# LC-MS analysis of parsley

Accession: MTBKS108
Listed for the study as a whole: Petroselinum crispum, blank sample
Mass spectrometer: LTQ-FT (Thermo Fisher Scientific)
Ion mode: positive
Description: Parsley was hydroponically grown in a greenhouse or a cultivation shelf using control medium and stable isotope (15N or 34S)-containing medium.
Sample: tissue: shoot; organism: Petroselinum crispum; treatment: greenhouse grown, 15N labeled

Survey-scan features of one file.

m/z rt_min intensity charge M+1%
247.182 82.51 3.8e4 1 11
327.271 82.57 2.4e4 1 20
355.226 82.89 2.7e4 - -
471.214 82.93 6.5e4 - -
271.096 83.00 4.7e4 1 13
882.537 83.00 2.8e4 1 69
455.240 83.03 6.5e4 1 25
581.596 83.10 3.1e4 - -
526.203 83.10 2.9e4 - -
858.400 83.10 2.7e4 1 65
472.154 83.10 2.2e4 - -
372.230 83.13 2.6e4 - -
411.193 83.17 9.4e4 1 25
798.379 83.17 3.0e4 1 47
581.605 83.17 2.2e4 - -
745.468 83.20 8.6e4 1 42
223.096 83.20 4.3e4 1 9
526.218 83.20 3.4e4 - -
581.615 83.20 3.1e4 - -
650.030 83.20 3.0e4 - -
613.923 83.20 2.7e4 - -
404.279 83.20 2.3e4 1 24
762.494 83.24 6.3e4 1 46
387.217 83.24 5.8e4 1 10
393.204 83.24 2.9e4 1 29
353.211 83.24 2.8e4 1 18
581.592 83.27 3.7e4 - -
422.254 83.27 3.4e4 1 30
526.203 83.27 3.4e4 - -
427.209 83.27 3.3e4 1 27
650.012 83.27 3.0e4 - -
443.183 83.27 2.6e4 - -
480.448 83.27 2.5e4 - -
690.641 83.27 2.3e4 - -
526.225 83.30 2.7e4 - -
581.607 83.30 2.3e4 - -
827.520 83.34 1.1e5 1 53
887.542 83.34 3.2e4 1 60
289.206 83.34 2.8e4 1 24
581.622 83.37 2.5e4 - -
